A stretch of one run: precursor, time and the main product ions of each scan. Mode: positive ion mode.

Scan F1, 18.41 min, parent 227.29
[67.86, 4%]
[85.98, 12%]
[90.89, 2%]
[96.09, 2%]
[99.40, 6%]
[100.02, 11%]
[100.73, 2%]
[109.93, 2%]
[111.39, 2%]
[114.10, 5%]
[116.94, 2%]
[121.13, 2%]
[132.34, 2%]
[135.73, 5%]
[138.74, 5%]
[152.43, 2%]
[153.97, 2%]
[158.73, 6%]
[170.97, 3%]
[180.95, 9%]
[182.06, 2%]
[183.24, 1%]
[185.11, 3%]
[194.88, 9%]
[199.02, 18%]
[209.03, 100%]
[209.99, 4%]
[212.48, 2%]
[224.00, 2%]
[225.72, 2%]

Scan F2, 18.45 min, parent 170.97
[72.08, 50%]
[84.24, 37%]
[85.88, 10%]
[88.99, 77%]
[92.04, 87%]
[92.95, 61%]
[96.66, 4%]
[100.85, 29%]
[108.70, 7%]
[111.11, 10%]
[111.87, 3%]
[115.01, 25%]
[123.02, 8%]
[123.90, 9%]
[126.25, 24%]
[129.30, 18%]
[129.95, 11%]
[135.00, 14%]
[140.92, 38%]
[143.27, 41%]
[146.92, 26%]
[147.88, 14%]
[149.68, 15%]
[152.09, 5%]
[153.18, 100%]
[164.70, 4%]
[167.66, 66%]
[171.06, 42%]

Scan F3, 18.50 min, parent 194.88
[57.97, 10%]
[67.09, 3%]
[70.41, 1%]
[83.96, 2%]
[109.88, 3%]
[120.97, 2%]
[122.90, 7%]
[132.81, 9%]
[135.07, 62%]
[135.83, 2%]
[138.03, 100%]
[139.34, 3%]
[147.52, 6%]
[149.18, 2%]
[151.16, 1%]
[153.83, 9%]
[156.00, 4%]
[163.01, 2%]
[166.02, 14%]
[167.11, 12%]
[170.62, 6%]
[173.91, 4%]
[176.19, 8%]
[180.87, 6%]
[195.11, 18%]

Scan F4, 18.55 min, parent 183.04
[82.78, 1%]
[85.94, 4%]
[96.96, 3%]
[138.25, 5%]
[141.75, 14%]
[151.03, 6%]
[154.65, 2%]
[159.68, 12%]
[164.84, 4%]
[177.47, 4%]
[183.04, 100%]

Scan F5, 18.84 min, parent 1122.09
[533.93, 1%]
[576.22, 4%]
[644.00, 2%]
[666.32, 5%]
[686.11, 1%]
[712.16, 3%]
[766.24, 4%]
[778.00, 8%]
[790.20, 5%]
[856.05, 5%]
[858.30, 12%]
[877.96, 21%]
[879.22, 3%]
[882.62, 3%]
[889.92, 20%]
[929.73, 5%]
[990.01, 100%]
[990.95, 4%]
[1050.31, 3%]

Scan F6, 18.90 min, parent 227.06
[79.10, 1%]
[85.83, 7%]
[95.94, 5%]
[100.01, 12%]
[113.95, 3%]
[117.06, 2%]
[126.67, 3%]
[135.19, 2%]
[142.95, 2%]
[144.78, 1%]
[152.97, 6%]
[156.20, 2%]
[158.60, 9%]
[171.06, 6%]
[181.01, 7%]
[181.91, 1%]
[182.98, 1%]
[190.85, 6%]
[191.58, 2%]
[195.01, 4%]
[198.35, 2%]
[199.04, 14%]
[207.50, 1%]
[208.16, 1%]
[209.07, 100%]
[210.06, 4%]
[224.68, 4%]
[227.35, 2%]

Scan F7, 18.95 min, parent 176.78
[78.98, 4%]
[88.88, 2%]
[92.82, 2%]
[97.16, 5%]
[107.01, 6%]
[107.84, 2%]
[114.81, 5%]
[117.30, 2%]
[120.92, 2%]
[132.89, 8%]
[135.13, 7%]
[148.06, 24%]
[149.24, 25%]
[157.86, 3%]
[158.96, 100%]
[165.57, 3%]
[176.94, 54%]

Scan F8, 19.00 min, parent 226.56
[68.14, 2%]
[85.97, 29%]
[90.88, 1%]
[95.91, 7%]
[99.86, 12%]
[113.54, 1%]
[116.99, 6%]
[129.91, 1%]
[148.94, 2%]
[152.82, 10%]
[156.95, 1%]
[158.70, 15%]
[164.68, 1%]
[168.13, 2%]
[170.00, 4%]
[170.81, 7%]
[180.91, 13%]
[181.83, 4%]
[184.06, 2%]
[186.21, 2%]
[190.69, 2%]
[196.54, 6%]
[198.79, 15%]
[199.52, 3%]
[201.88, 1%]
[209.08, 100%]
[210.94, 2%]
[212.28, 1%]
[218.05, 2%]
[220.30, 6%]

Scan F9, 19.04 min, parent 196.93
[66.94, 10%]
[69.88, 4%]
[71.78, 14%]
[79.06, 9%]
[95.22, 7%]
[97.29, 5%]
[107.88, 3%]
[109.06, 3%]
[112.98, 100%]
[137.04, 2%]
[138.02, 13%]
[139.28, 3%]
[140.58, 37%]
[148.97, 16%]
[152.05, 10%]
[153.05, 4%]
[154.66, 25%]
[155.53, 2%]
[161.21, 2%]
[164.36, 11%]
[168.92, 52%]
[178.97, 27%]
[180.05, 16%]
[182.06, 12%]
[197.17, 16%]

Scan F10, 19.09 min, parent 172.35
[58.99, 4%]
[73.15, 12%]
[88.95, 39%]
[93.08, 22%]
[125.02, 3%]
[126.17, 7%]
[128.65, 8%]
[129.88, 13%]
[130.92, 9%]
[131.92, 26%]
[139.56, 10%]
[143.95, 4%]
[145.25, 8%]
[147.77, 31%]
[148.58, 100%]
[149.58, 24%]
[153.95, 13%]
[155.05, 5%]
[155.98, 11%]
[156.70, 3%]
[165.30, 11%]
[166.55, 8%]
[167.32, 5%]

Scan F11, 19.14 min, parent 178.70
[58.93, 13%]
[81.22, 34%]
[102.30, 39%]
[105.03, 7%]
[118.90, 99%]
[122.56, 8%]
[132.98, 5%]
[134.13, 14%]
[136.89, 19%]
[137.56, 24%]
[149.18, 27%]
[149.95, 42%]
[150.90, 86%]
[155.69, 100%]
[160.02, 39%]
[160.95, 29%]
[162.16, 21%]
[164.15, 67%]
[178.72, 85%]

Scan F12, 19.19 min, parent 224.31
[90.91, 6%]
[92.89, 5%]
[96.28, 9%]
[107.05, 6%]
[112.89, 1%]
[119.13, 3%]
[120.92, 20%]
[137.16, 4%]
[148.98, 2%]
[164.77, 100%]
[169.43, 1%]
[177.76, 5%]
[179.83, 5%]
[181.20, 2%]
[181.91, 3%]
[182.89, 3%]
[195.89, 6%]
[196.80, 6%]
[200.67, 29%]
[205.17, 17%]
[209.40, 9%]
[214.73, 15%]
[221.71, 6%]
[224.39, 20%]

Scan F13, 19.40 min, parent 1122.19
[555.36, 7%]
[562.83, 10%]
[624.37, 2%]
[646.19, 2%]
[665.77, 9%]
[679.29, 7%]
[683.73, 4%]
[735.84, 2%]
[757.69, 4%]
[777.95, 22%]
[778.98, 8%]
[790.31, 4%]
[838.02, 5%]
[857.88, 7%]
[877.42, 24%]
[878.11, 16%]
[879.05, 23%]
[889.43, 5%]
[890.13, 18%]
[908.01, 3%]
[959.40, 2%]
[990.02, 100%]
[991.05, 4%]
[1007.75, 11%]
[1101.88, 7%]

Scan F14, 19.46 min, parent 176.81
[84.83, 2%]
[94.64, 2%]
[98.93, 6%]
[120.82, 5%]
[130.24, 3%]
[130.91, 4%]
[134.96, 7%]
[148.94, 12%]
[157.91, 3%]
[158.94, 100%]
[159.99, 2%]
[165.80, 8%]
[170.55, 1%]
[174.75, 2%]
[176.75, 47%]

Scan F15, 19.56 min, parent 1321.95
[432.24, 7%]
[514.15, 7%]
[552.12, 11%]
[571.95, 4%]
[633.97, 9%]
[654.84, 9%]
[766.29, 9%]
[767.20, 11%]
[859.17, 5%]
[866.09, 5%]
[867.34, 10%]
[875.57, 32%]
[958.03, 12%]
[966.16, 4%]
[975.87, 8%]
[977.93, 72%]
[979.06, 29%]
[984.54, 4%]
[990.19, 28%]
[991.26, 7%]
[1042.18, 10%]
[1057.30, 5%]
[1077.56, 10%]
[1078.38, 7%]
[1079.15, 16%]
[1080.14, 6%]
[1089.99, 54%]
[1090.79, 22%]
[1096.64, 8%]
[1107.35, 5%]
[1185.57, 20%]
[1190.03, 100%]
[1190.85, 12%]
[1192.65, 10%]
[1283.17, 6%]
[1304.71, 7%]

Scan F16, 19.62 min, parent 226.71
[81.00, 2%]
[85.17, 6%]
[85.92, 18%]
[98.13, 2%]
[100.00, 7%]
[112.85, 2%]
[114.23, 2%]
[116.85, 2%]
[129.89, 1%]
[136.04, 5%]
[142.91, 2%]
[144.26, 6%]
[145.20, 2%]
[146.03, 3%]
[152.97, 4%]
[158.77, 5%]
[164.18, 2%]
[166.35, 4%]
[170.16, 1%]
[171.12, 3%]
[174.91, 2%]
[180.97, 12%]
[183.90, 2%]
[185.29, 2%]
[191.04, 1%]
[199.02, 24%]
[208.21, 9%]
[209.04, 100%]
[209.90, 3%]
[213.00, 2%]
[214.42, 2%]
[220.16, 4%]
[221.61, 2%]
[223.36, 5%]
[224.88, 2%]
[226.99, 5%]

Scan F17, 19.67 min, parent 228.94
[70.90, 2%]
[82.87, 8%]
[86.19, 3%]
[96.00, 2%]
[99.72, 2%]
[100.76, 7%]
[110.78, 11%]
[112.62, 2%]
[113.80, 3%]
[128.03, 5%]
[128.78, 56%]
[130.91, 5%]
[140.18, 4%]
[140.92, 12%]
[145.69, 3%]
[146.76, 80%]
[157.91, 3%]
[165.19, 1%]
[181.51, 1%]
[183.00, 3%]
[192.95, 39%]
[195.53, 2%]
[201.00, 1%]
[205.38, 1%]
[209.38, 3%]
[210.13, 16%]
[210.89, 100%]
[214.73, 3%]
[229.02, 14%]

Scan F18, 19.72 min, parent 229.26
[81.01, 3%]
[82.89, 4%]
[100.20, 2%]
[100.81, 5%]
[107.17, 1%]
[110.90, 14%]
[114.14, 6%]
[115.96, 4%]
[127.28, 4%]
[128.19, 11%]
[128.87, 65%]
[140.73, 24%]
[142.89, 1%]
[145.23, 5%]
[146.78, 77%]
[157.59, 2%]
[169.18, 1%]
[192.89, 30%]
[197.05, 2%]
[209.96, 12%]
[210.89, 100%]
[229.52, 6%]

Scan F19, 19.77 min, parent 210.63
[69.07, 3%]
[70.00, 34%]
[85.91, 45%]
[96.89, 2%]
[114.07, 4%]
[125.77, 2%]
[127.04, 7%]
[128.94, 4%]
[131.15, 1%]
[138.08, 14%]
[146.92, 2%]
[153.87, 2%]
[155.06, 35%]
[164.83, 2%]
[166.20, 7%]
[167.13, 4%]
[168.19, 2%]
[169.24, 3%]
[174.94, 2%]
[181.03, 2%]
[183.01, 100%]
[185.62, 1%]
[191.90, 11%]
[193.12, 15%]
[194.09, 26%]
[200.06, 3%]
[200.79, 1%]
[207.82, 2%]

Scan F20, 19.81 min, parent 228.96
[70.58, 2%]
[82.94, 7%]
[86.00, 1%]
[100.07, 2%]
[100.72, 2%]
[103.06, 1%]
[105.08, 3%]
[108.60, 1%]
[110.86, 7%]
[119.04, 3%]
[127.88, 4%]
[128.82, 55%]
[140.90, 10%]
[144.53, 1%]
[146.68, 66%]
[154.08, 2%]
[158.76, 2%]
[168.80, 3%]
[172.02, 2%]
[173.13, 1%]
[188.04, 2%]
[191.88, 3%]
[193.01, 14%]
[198.16, 3%]
[199.98, 6%]
[204.62, 2%]
[206.50, 4%]
[208.80, 2%]
[210.14, 35%]
[210.94, 100%]
[212.07, 2%]
[223.77, 4%]
[228.83, 7%]

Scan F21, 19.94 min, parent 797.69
[319.45, 33%]
[398.99, 8%]
[402.99, 65%]
[429.13, 6%]
[540.57, 7%]
[584.22, 21%]
[644.14, 51%]
[650.95, 11%]
[660.84, 25%]
[663.97, 24%]
[671.00, 60%]
[687.14, 23%]
[698.95, 12%]
[699.82, 100%]
[703.74, 15%]
[726.68, 9%]
[736.02, 29%]
[741.51, 63%]
[758.35, 12%]
[759.87, 40%]
[767.33, 69%]
[769.14, 44%]
[779.12, 23%]
[786.75, 49%]

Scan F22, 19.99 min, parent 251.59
[85.00, 18%]
[86.09, 91%]
[129.89, 67%]
[130.72, 7%]
[140.90, 37%]
[142.32, 9%]
[163.64, 11%]
[166.97, 13%]
[168.39, 27%]
[173.27, 4%]
[176.06, 5%]
[191.33, 15%]
[193.09, 3%]
[194.99, 5%]
[196.99, 15%]
[204.80, 16%]
[206.21, 6%]
[207.43, 29%]
[208.07, 8%]
[210.93, 6%]
[211.62, 22%]
[214.62, 7%]
[215.58, 7%]
[217.18, 11%]
[222.20, 32%]
[223.05, 21%]
[226.71, 50%]
[227.49, 8%]
[228.80, 9%]
[233.10, 100%]
[233.85, 28%]
[239.01, 7%]
[240.54, 7%]
[246.37, 3%]
[248.97, 8%]
[251.68, 10%]

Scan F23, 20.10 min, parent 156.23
[82.18, 20%]
[86.57, 11%]
[109.64, 31%]
[115.97, 9%]
[125.34, 6%]
[127.05, 100%]
[129.28, 21%]
[130.18, 17%]
[132.03, 20%]
[137.75, 56%]
[139.16, 12%]
[153.15, 23%]

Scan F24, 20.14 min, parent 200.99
[83.10, 2%]
[100.96, 3%]
[107.04, 1%]
[110.11, 5%]
[110.89, 18%]
[127.18, 5%]
[128.00, 1%]
[128.77, 100%]
[130.93, 2%]
[140.48, 2%]
[145.40, 1%]
[146.20, 2%]
[146.88, 24%]
[152.96, 2%]
[159.04, 4%]
[160.37, 2%]
[172.16, 2%]
[176.51, 1%]
[177.37, 2%]
[182.17, 1%]
[182.96, 23%]
[185.85, 2%]
[186.93, 2%]

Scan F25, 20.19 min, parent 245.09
[69.90, 9%]
[93.17, 3%]
[118.74, 3%]
[120.07, 68%]
[131.07, 3%]
[153.01, 3%]
[172.05, 3%]
[188.92, 4%]
[199.18, 1%]
[200.08, 5%]
[203.27, 1%]
[209.02, 2%]
[216.14, 3%]
[217.00, 100%]
[218.23, 1%]
[226.82, 1%]
[228.09, 12%]
[229.83, 1%]
[235.88, 2%]

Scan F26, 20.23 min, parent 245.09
[69.99, 14%]
[112.77, 1%]
[120.05, 86%]
[131.10, 7%]
[153.07, 1%]
[154.04, 2%]
[170.80, 2%]
[199.95, 16%]
[217.04, 100%]
[217.99, 10%]
[226.78, 3%]
[228.15, 5%]
[245.06, 4%]

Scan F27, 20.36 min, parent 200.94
[82.98, 3%]
[100.20, 2%]
[100.88, 6%]
[110.89, 28%]
[126.37, 2%]
[127.50, 2%]
[128.22, 14%]
[128.84, 100%]
[133.94, 2%]
[145.36, 4%]
[146.73, 36%]
[152.81, 7%]
[159.02, 9%]
[164.89, 1%]
[172.86, 1%]
[176.74, 2%]
[177.47, 1%]
[182.79, 32%]
[184.12, 3%]
[185.78, 1%]
[201.19, 4%]

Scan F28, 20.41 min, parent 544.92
[350.12, 23%]
[373.14, 14%]
[396.44, 11%]
[404.30, 46%]
[408.90, 34%]
[427.44, 21%]
[451.62, 78%]
[458.70, 16%]
[460.97, 37%]
[474.56, 38%]
[489.01, 100%]
[504.26, 19%]
[515.99, 35%]
[526.04, 31%]
[527.87, 5%]
[533.38, 18%]

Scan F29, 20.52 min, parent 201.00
[101.05, 3%]
[101.80, 1%]
[107.90, 1%]
[110.87, 14%]
[127.54, 1%]
[128.79, 100%]
[140.89, 2%]
[146.71, 15%]
[155.77, 1%]
[156.89, 3%]
[158.37, 4%]
[159.88, 1%]
[164.90, 2%]
[172.98, 3%]
[176.63, 2%]
[177.61, 6%]
[182.86, 24%]
[200.99, 8%]

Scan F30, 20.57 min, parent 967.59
[619.56, 65%]
[675.23, 52%]
[683.45, 32%]
[713.65, 45%]
[725.57, 53%]
[762.49, 49%]
[780.06, 18%]
[782.09, 35%]
[848.18, 24%]
[850.85, 75%]
[853.39, 9%]
[881.97, 55%]
[899.47, 100%]
[905.89, 39%]
[919.84, 26%]
[920.65, 34%]
[936.40, 6%]
[949.28, 33%]
[950.31, 76%]

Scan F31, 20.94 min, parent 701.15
[381.72, 10%]
[434.31, 14%]
[475.85, 18%]
[523.96, 31%]
[530.26, 38%]
[537.11, 70%]
[544.70, 8%]
[547.19, 6%]
[582.11, 8%]
[583.11, 26%]
[584.69, 9%]
[632.84, 37%]
[638.91, 56%]
[643.15, 59%]
[651.70, 5%]
[654.50, 8%]
[657.16, 28%]
[669.81, 25%]
[671.35, 18%]
[672.28, 17%]
[682.57, 8%]
[683.25, 6%]
[700.82, 100%]

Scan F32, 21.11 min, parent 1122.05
[321.98, 25%]
[546.07, 3%]
[554.26, 2%]
[657.97, 6%]
[664.47, 2%]
[666.24, 5%]
[667.10, 9%]
[746.07, 7%]
[757.76, 8%]
[765.77, 7%]
[777.94, 20%]
[778.79, 13%]
[790.25, 10%]
[878.05, 16%]
[890.07, 35%]
[933.33, 3%]
[969.45, 7%]
[990.03, 100%]
[1008.54, 2%]
[1077.45, 6%]
[1104.74, 6%]

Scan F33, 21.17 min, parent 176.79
[80.97, 14%]
[107.13, 3%]
[118.10, 100%]
[120.73, 5%]
[133.93, 10%]
[135.09, 3%]
[146.68, 2%]
[149.01, 38%]
[153.87, 11%]
[157.97, 58%]
[158.87, 98%]
[174.83, 2%]
[176.79, 68%]

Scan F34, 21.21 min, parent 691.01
[387.00, 32%]
[479.24, 38%]
[511.77, 41%]
[532.06, 43%]
[555.86, 4%]
[564.95, 28%]
[587.96, 24%]
[606.19, 21%]
[608.94, 37%]
[615.38, 42%]
[630.94, 14%]
[632.90, 58%]
[643.79, 6%]
[648.69, 11%]
[654.08, 11%]
[659.87, 21%]
[664.56, 12%]
[673.18, 23%]
[674.12, 100%]

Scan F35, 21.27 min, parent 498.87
[198.32, 75%]
[240.94, 33%]
[338.45, 25%]
[367.74, 19%]
[386.96, 50%]
[391.13, 100%]
[398.20, 31%]
[411.81, 9%]
[412.74, 24%]
[431.14, 5%]
[444.28, 69%]
[446.42, 23%]
[449.41, 24%]
[450.69, 92%]
[452.01, 22%]
[452.88, 24%]
[469.93, 59%]
[471.54, 17%]
[480.69, 33%]
[489.29, 32%]
[498.52, 69%]

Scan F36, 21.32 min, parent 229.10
[70.87, 4%]
[79.10, 1%]
[82.66, 4%]
[84.03, 1%]
[100.86, 5%]
[110.78, 8%]
[113.92, 2%]
[126.60, 1%]
[128.05, 7%]
[128.85, 37%]
[138.65, 1%]
[140.18, 2%]
[140.98, 17%]
[142.63, 2%]
[145.92, 3%]
[146.86, 52%]
[153.64, 1%]
[154.96, 1%]
[181.23, 1%]
[182.02, 2%]
[187.85, 6%]
[193.08, 13%]
[210.06, 8%]
[210.92, 100%]
[212.14, 1%]
[219.17, 2%]
[228.87, 4%]

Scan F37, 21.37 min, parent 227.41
[82.16, 2%]
[85.35, 6%]
[86.09, 7%]
[90.88, 4%]
[95.96, 5%]
[98.31, 3%]
[100.06, 20%]
[113.92, 16%]
[114.74, 2%]
[116.66, 2%]
[126.49, 3%]
[131.21, 1%]
[136.08, 4%]
[141.21, 3%]
[148.21, 2%]
[158.59, 10%]
[160.06, 5%]
[169.02, 3%]
[171.08, 3%]
[173.84, 1%]
[181.08, 6%]
[181.73, 3%]
[183.14, 3%]
[191.45, 2%]
[198.94, 12%]
[200.14, 3%]
[207.85, 3%]
[209.04, 100%]
[210.12, 13%]

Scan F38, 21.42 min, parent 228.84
[70.77, 2%]
[79.99, 1%]
[81.96, 2%]
[82.83, 6%]
[87.85, 2%]
[98.92, 2%]
[100.24, 9%]
[109.87, 2%]
[110.87, 13%]
[122.47, 2%]
[127.80, 8%]
[128.79, 62%]
[130.00, 2%]
[140.88, 28%]
[145.95, 2%]
[146.71, 86%]
[149.10, 2%]
[164.06, 2%]
[168.89, 4%]
[172.74, 6%]
[174.83, 1%]
[181.96, 4%]
[183.10, 11%]
[187.88, 3%]
[192.13, 2%]
[193.05, 43%]
[197.04, 3%]
[199.93, 7%]
[204.23, 2%]
[205.68, 2%]
[206.49, 1%]
[209.46, 13%]
[210.22, 46%]
[210.95, 100%]
[222.72, 1%]
[228.78, 11%]

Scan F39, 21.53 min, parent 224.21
[66.92, 2%]
[85.74, 2%]
[93.09, 8%]
[93.90, 1%]
[98.08, 2%]
[104.69, 2%]
[117.54, 2%]
[120.79, 11%]
[123.13, 3%]
[125.08, 3%]
[135.57, 1%]
[149.88, 2%]
[164.80, 100%]
[166.13, 2%]
[177.16, 2%]
[178.12, 4%]
[179.66, 3%]
[183.02, 1%]
[192.82, 1%]
[200.58, 7%]
[204.33, 3%]
[205.23, 9%]
[206.14, 2%]
[207.18, 15%]
[209.08, 4%]
[209.74, 4%]
[218.96, 10%]

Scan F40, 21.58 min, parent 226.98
[79.73, 2%]
[86.06, 17%]
[96.18, 4%]
[100.04, 13%]
[114.06, 5%]
[115.03, 3%]
[116.66, 2%]
[124.40, 2%]
[128.52, 1%]
[143.01, 2%]
[154.26, 3%]
[157.73, 1%]
[158.83, 14%]
[166.85, 3%]
[170.92, 5%]
[180.93, 6%]
[182.20, 2%]
[185.11, 2%]
[191.26, 2%]
[193.92, 1%]
[194.94, 5%]
[198.50, 10%]
[199.17, 10%]
[208.01, 3%]
[208.98, 100%]
[210.02, 4%]
[220.62, 2%]
[227.07, 5%]

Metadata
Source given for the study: lichen-associated bacterial communities
Mass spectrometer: Ion trap LC/MS Thermo
Preparation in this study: Bacterial extracts analysed by LC-MS on a Thermo ion trap instrument in positive ionisation mode.
Method: positive mode, ion trap LC-MS
Data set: lichen-associated bacterial communities extracts positive mode
MassIVE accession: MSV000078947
